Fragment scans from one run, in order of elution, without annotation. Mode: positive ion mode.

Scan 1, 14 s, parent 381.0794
381.0844 104
344.0276 58
284.0084 73
242.0045 187
223.9897 201
218.0034 96
204.0572 45
203.0525 999
201.9333 46
199.9895 433
181.9795 413
163.9665 121
112.8951 46
104.1069 42

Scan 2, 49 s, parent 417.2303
286.1762 89
240.1350 129
239.1505 92
197.1285 67
181.0966 101
169.1334 161
147.0434 82
146.0920 41
137.0781 101
136.0753 999
129.1019 272
129.0655 44
119.0486 107
91.0538 69

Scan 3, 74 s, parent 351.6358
347.0967 46
325.0820 52
317.0810 40
273.0783 65
260.0529 111
249.1669 39
242.0474 44
225.0988 39
156.0772 107
137.0778 103
136.0753 999
119.0500 60
110.0720 158
86.0974 122

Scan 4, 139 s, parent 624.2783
622.0365 154
437.2086 73
350.1392 49
275.1461 128
274.1432 999
256.1321 45
187.0735 79
185.0941 254
177.0889 161
159.0780 77
157.0988 122
137.0799 55
136.0768 619
70.0660 42

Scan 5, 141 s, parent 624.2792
622.0375 62
437.2093 79
350.1398 51
275.1467 128
274.1436 999
256.1325 46
187.0736 79
185.0944 256
177.0891 168
159.0784 79
157.0990 127
137.0801 57
136.0769 643
70.0660 48

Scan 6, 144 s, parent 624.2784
622.0367 999
540.0126 103
437.2087 55
350.1397 41
275.1454 94
274.1433 833
187.0734 67
185.0946 235
177.0888 156
159.0779 71
157.0991 125
137.0808 49
136.0769 653
70.0659 39

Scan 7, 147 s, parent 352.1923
239.1060 326
193.0996 344
183.0866 71
182.0835 859
171.1148 80
166.0597 40
165.0568 588
147.0454 76
143.1198 116
137.0804 80
136.0771 999
123.0455 87
119.0499 70
86.0974 411

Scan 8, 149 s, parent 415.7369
401.2390 240
400.2372 999
383.2105 372
286.1558 212
269.1296 111
268.1445 120
233.1324 546
226.1220 236
198.1270 117
175.1214 424
143.1194 501
136.0772 340
115.0886 116
70.0662 170

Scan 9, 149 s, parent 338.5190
266.1642 120
244.1691 392
240.1361 72
217.1372 133
184.1125 76
155.0934 96
147.1147 278
130.0876 224
129.1043 299
120.0823 163
110.0724 999
84.0820 174
84.0456 75
70.0659 200

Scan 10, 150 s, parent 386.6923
379.2160 273
244.1447 582
228.1205 112
227.1179 999
209.1071 124
185.0978 109
182.0844 78
165.0573 168
157.1003 87
137.0805 72
136.0775 760
123.0456 85
119.0508 92
70.0663 85

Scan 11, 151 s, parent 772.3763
772.3761 999
610.3132 22
609.3094 75
529.2382 24
407.2117 38
390.1845 23
379.2157 26
367.1753 25
366.1728 121
269.1176 16
244.1449 65
227.1178 109
185.0950 27
136.0774 14

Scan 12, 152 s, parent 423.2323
293.1203 504
292.1346 979
247.1122 492
242.1545 218
225.1276 190
208.1004 387
182.0844 613
165.0576 260
152.1094 150
136.0775 529
131.1198 999
101.0720 129
86.0977 806
84.0457 143

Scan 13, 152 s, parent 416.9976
382.2637 153
365.2348 186
271.1914 208
251.1599 254
246.1682 263
238.1707 148
231.1279 999
183.1525 260
130.0520 167
129.1040 382
110.0727 720
84.0822 156
84.0456 200
70.0666 257

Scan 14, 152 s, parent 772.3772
772.3766 999
610.3141 24
609.3109 79
529.2401 35
407.2103 38
390.1851 28
379.2156 33
367.1759 30
366.1725 117
269.1165 21
244.1450 65
242.1533 16
227.1177 121
185.0965 33

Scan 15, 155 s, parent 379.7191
288.2081 660
271.1815 206
216.1018 162
200.1427 285
199.0748 147
181.0640 164
175.1221 999
158.0949 239
157.0635 220
139.0519 143
136.0410 142
116.0722 160
102.0563 176
86.0978 366

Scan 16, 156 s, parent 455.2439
391.2030 496
373.1813 291
338.1892 220
321.1632 457
240.1396 543
239.1553 362
217.0863 290
189.0907 286
175.1225 230
131.1201 250
129.1044 999
86.0981 552
84.0821 349
70.0666 248

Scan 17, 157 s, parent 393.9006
367.2180 211
268.1765 380
240.1390 389
239.1187 344
211.1238 343
197.1333 177
169.1369 466
132.1043 378
129.1040 999
129.0680 265
128.0840 224
86.0983 212
84.0823 186
84.0462 257

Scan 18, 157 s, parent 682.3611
682.3596 909
680.3931 197
652.3238 294
651.3248 999
616.8116 207
562.2882 204
561.7847 573
242.1555 443
240.1400 256
239.1562 268
202.0866 230
131.1184 410
129.1039 611
86.0978 336

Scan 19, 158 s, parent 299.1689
287.1576 126
245.1347 36
228.1075 46
185.1076 39
166.0901 36
157.1118 55
140.0847 33
121.0862 95
120.0832 999
115.0890 32
112.0893 76
103.0563 185
84.0463 41
70.0668 57

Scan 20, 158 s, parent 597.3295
597.3295 999
451.2605 59
450.2574 223
433.2311 91
416.2054 33
415.2190 32
322.1956 37
304.1845 112
294.1523 45
288.1607 43
287.1575 243
277.1257 73
276.1411 67
120.0832 91

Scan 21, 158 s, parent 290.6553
287.1563 52
166.0887 44
157.1116 44
140.0855 39
121.0873 67
120.0830 999
115.0907 34
112.0889 73
103.0561 227
98.0622 40
70.0669 109

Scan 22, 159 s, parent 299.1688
287.1577 163
245.1345 39
228.1078 46
185.1078 41
166.0901 40
157.1120 61
140.0847 35
121.0864 81
120.0832 999
115.0891 31
112.0892 75
103.0564 179
84.0462 42
70.0668 50

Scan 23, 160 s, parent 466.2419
296.1317 128
286.1471 99
279.1046 204
262.0775 388
250.1248 99
237.0928 300
216.0708 330
182.0857 157
171.1168 321
165.0583 171
144.1238 92
143.1210 999
136.0784 255
86.0982 175

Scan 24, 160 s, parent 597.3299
597.3297 999
451.2606 56
450.2577 222
433.2313 95
416.2056 33
415.2197 36
322.1962 38
304.1846 113
294.1523 42
288.1605 45
287.1575 252
277.1260 72
276.1414 72
120.0831 95

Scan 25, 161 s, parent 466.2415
296.1311 92
279.1040 171
262.0769 336
237.0927 281
216.0706 337
191.0855 86
182.0854 143
171.1167 271
165.0584 169
144.1236 86
143.1207 999
136.0786 268
87.0574 93
86.0981 206

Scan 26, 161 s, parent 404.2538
372.2327 526
337.1947 172
275.1779 204
258.1515 420
257.1674 302
226.1238 396
216.1389 360
216.1031 332
198.1283 314
169.1377 216
129.1045 999
115.0888 221
105.0678 223
84.0829 164

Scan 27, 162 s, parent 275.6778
240.1590 68
239.1558 640
197.1322 104
185.1076 282
180.1061 111
143.0849 73
137.0818 71
136.0784 999
119.0515 186
115.0884 73
112.0890 213
91.0560 151
72.0823 84
70.0664 115

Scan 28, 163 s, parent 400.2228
365.2127 344
337.2177 173
286.1717 359
235.1244 406
228.1501 414
211.1237 585
207.1289 705
166.0898 227
129.1043 504
129.0684 180
120.0828 576
110.0734 999
86.0977 213
70.0666 193

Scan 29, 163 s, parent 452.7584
288.2111 84
255.1157 94
217.0860 98
175.1230 123
137.0833 106
136.0785 999
129.1038 478
119.0511 155
115.0884 138
112.0888 87
110.0725 77
91.0560 135
86.0987 179
84.0825 148

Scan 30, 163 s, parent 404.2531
310.1841 88
266.1670 73
231.1294 88
226.1598 109
216.1382 146
146.1213 74
136.0793 85
129.1048 999
129.0679 189
120.0827 202
110.0728 156
86.0981 100
84.0829 210
84.0464 94

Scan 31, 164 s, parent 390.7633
373.2370 207
372.2341 999
337.1960 199
275.1786 261
258.1519 574
257.1675 378
226.1245 556
198.1289 319
185.1693 372
169.1378 457
129.1053 228
115.0892 237
86.0984 211
70.0669 154

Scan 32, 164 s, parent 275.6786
239.1558 600
197.1333 88
185.1078 230
180.1071 100
137.0802 88
136.0785 999
129.1046 228
120.0833 947
119.0522 182
112.0892 194
103.0557 230
91.0561 141
84.0825 191
70.0664 156

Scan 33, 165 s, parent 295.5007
263.1472 56
226.1248 131
209.0968 69
181.0657 92
176.1223 307
166.0661 67
129.1048 509
120.0835 588
110.0736 999
103.0562 115
86.0989 73
84.0825 280
84.0459 127
70.0670 167

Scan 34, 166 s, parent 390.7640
373.2381 182
372.2346 999
337.1963 231
275.1789 277
258.1524 627
257.1678 437
226.1245 590
198.1294 363
185.1701 382
169.1379 524
129.1051 282
115.0892 298
86.0986 291
70.0667 223

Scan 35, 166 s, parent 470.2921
422.2760 229
382.2668 214
365.2394 253
251.1626 335
246.1710 262
231.1302 999
226.1251 269
183.1547 210
132.1049 264
129.1056 212
115.0893 239
110.0739 749
86.0983 231
84.0465 250

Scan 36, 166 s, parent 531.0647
519.3290 999
491.3343 539
488.8149 478
431.9416 481
355.1716 546
262.1105 452
245.0836 458
231.1304 992
228.0562 532
226.1246 686
203.0715 431
185.0607 482
148.0641 497
110.0736 763

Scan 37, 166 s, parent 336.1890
320.1806 174
292.1849 421
275.1577 288
233.1346 183
188.1119 99
182.0853 169
165.0583 278
157.1121 180
137.0818 83
136.0791 999
123.0467 153
119.0520 132
112.0897 161
86.0986 84

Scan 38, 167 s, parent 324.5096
236.1281 62
235.1256 466
217.1145 147
207.1296 376
166.0902 79
166.0655 121
162.1065 95
121.0861 52
120.0834 592
111.0766 56
110.0738 999
103.0563 79
86.0984 45
70.0670 39

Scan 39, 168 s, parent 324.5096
322.1967 183
305.1699 155
263.1464 83
235.1253 426
217.1143 134
207.1299 333
175.1240 343
166.0901 85
166.0657 130
120.0837 684
112.0898 150
110.0739 999
103.0567 80
70.0668 154

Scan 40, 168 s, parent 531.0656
519.3290 904
491.3336 485
488.8169 430
422.2766 445
355.1717 523
251.1637 422
231.1307 999
228.0570 459
226.1250 730
185.0606 483
148.0640 522
129.1052 538
110.0737 796
102.0576 419

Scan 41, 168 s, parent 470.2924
365.2394 225
266.1325 245
251.1623 272
246.1706 220
231.1304 999
226.1251 256
155.0971 194
132.1055 239
129.1054 448
115.0896 263
110.0736 870
102.0578 215
86.0981 242
84.0468 246

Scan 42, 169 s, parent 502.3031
371.2040 147
260.1683 254
244.1449 145
243.1417 999
242.1573 863
240.1050 241
215.1454 491
197.1343 388
132.1053 254
129.0691 167
102.0576 150
101.0735 181
86.0987 260
84.0467 133

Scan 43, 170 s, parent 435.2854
435.2854 739
322.1972 92
305.1698 328
289.2146 171
288.2118 999
270.1999 111
253.1735 467
185.1090 144
175.1239 285
158.0965 89
129.1062 100
115.0896 117
112.0900 90
86.0987 202

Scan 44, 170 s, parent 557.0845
355.2099 67
284.1486 115
283.1537 134
256.1529 78
246.1241 116
245.1205 999
244.1732 129
173.1328 155
136.0792 390
129.1059 497
120.0837 177
110.0741 86
84.0829 94
70.0671 70

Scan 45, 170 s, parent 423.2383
292.1389 41
258.0847 43
243.1427 109
242.1580 185
202.0927 49
197.1349 84
181.1030 242
147.0484 69
137.0829 100
136.0796 999
132.1056 62
119.0525 54

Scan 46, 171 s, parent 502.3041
371.2046 125
260.1689 247
244.1451 134
243.1424 999
242.1579 887
240.1058 233
215.1460 515
197.1347 396
132.1058 253
129.0693 177
102.0579 145
101.0738 180
86.0990 290
84.0468 142

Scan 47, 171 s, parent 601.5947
407.2428 171
310.1865 104
266.1698 80
231.1315 80
227.1647 55
226.1626 412
217.1414 78
216.1413 182
157.1016 85
136.0797 72
130.1086 82
129.1059 999
110.0743 63
84.0832 93

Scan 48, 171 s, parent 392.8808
377.2060 230
310.1865 246
274.1621 105
266.1704 179
240.1375 106
226.1622 300
217.1398 139
155.0972 100
136.0799 206
129.1059 887
120.0840 131
110.0745 999
84.0834 218
70.0674 142

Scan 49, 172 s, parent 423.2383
292.1392 37
258.0844 39
243.1430 105
242.1581 176
202.0929 50
197.1351 87
181.1030 236
147.0485 71
137.0829 101
136.0797 999
132.1057 66
119.0525 57

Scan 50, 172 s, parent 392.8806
377.2061 216
371.2532 279
310.1868 223
286.1601 313
266.1695 173
258.1640 168
241.1372 316
226.1624 247
136.0797 201
129.1061 816
120.0844 131
110.0744 999
84.0832 225
70.0672 159

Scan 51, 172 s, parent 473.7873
399.2741 91
292.1389 83
268.1753 90
240.1421 115
239.1578 103
197.1346 117
181.1028 182
169.1387 195
147.0484 81
137.0831 102
136.0796 999
132.1055 87
129.1059 209
119.0525 70

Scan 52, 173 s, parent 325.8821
274.1959 184
257.1695 101
256.1747 141
235.1520 153
233.1363 150
230.1567 191
210.1672 91
175.1247 319
158.0978 115
136.0794 748
129.1058 999
86.0990 130
84.0832 248
70.0673 163

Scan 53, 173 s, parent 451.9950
407.2428 206
314.1281 148
310.1867 263
266.1698 203
231.1315 304
226.1623 515
175.0954 235
155.0878 258
129.1059 999
127.0901 186
120.0843 153
110.0742 259
104.0559 272
84.0832 221

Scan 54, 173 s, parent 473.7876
292.1389 71
268.1754 84
240.1422 115
239.1579 91
203.1452 63
197.1345 109
181.1029 181
169.1386 188
147.0483 82
137.0829 99
136.0795 999
132.1058 81
129.1058 244
119.0525 72

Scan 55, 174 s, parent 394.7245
371.2524 784
286.1604 816
269.1334 357
258.1642 492
241.1371 999
199.1139 227
197.1350 261
132.1061 403
129.1059 535
112.0900 276
110.0744 655
102.0576 330
86.0989 398
84.0470 329

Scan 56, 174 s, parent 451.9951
407.2428 192
310.1864 226
266.1698 199
231.1316 266
226.1623 504
175.0955 226
173.0973 163
155.0875 254
136.0798 202
129.1058 999
127.0903 229
110.0742 293
104.0555 284
84.0834 207

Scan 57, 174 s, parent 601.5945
462.2502 88
407.2436 162
310.1869 100
266.1703 82
245.1372 81
231.1321 92
226.1623 430
217.1412 133
216.1413 155
173.0976 86
136.0795 81
129.1059 999
110.0744 102
84.0833 90

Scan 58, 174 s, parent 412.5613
373.1851 689
356.1623 358
275.1599 250
269.1338 341
240.1430 297
217.0877 362
189.0936 350
136.0791 908
129.1059 865
120.0841 300
112.0901 350
84.0833 999
72.0831 223
70.0670 369

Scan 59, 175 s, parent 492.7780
456.3085 311
366.1787 500
357.2370 367
269.1221 198
244.1484 392
227.1212 999
185.1709 644
185.0988 292
182.0872 202
165.0600 211
157.1031 225
136.0796 733
86.0990 387
72.0829 247

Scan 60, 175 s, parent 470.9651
373.2401 159
372.2370 749
337.1987 147
275.1808 147
258.1538 285
257.1692 171
226.1262 354
216.1412 230
216.1051 240
201.1297 150
198.1304 225
173.1340 999
129.1060 477
86.0988 213

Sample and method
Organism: Mus musculus
Acquired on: impact
Preparation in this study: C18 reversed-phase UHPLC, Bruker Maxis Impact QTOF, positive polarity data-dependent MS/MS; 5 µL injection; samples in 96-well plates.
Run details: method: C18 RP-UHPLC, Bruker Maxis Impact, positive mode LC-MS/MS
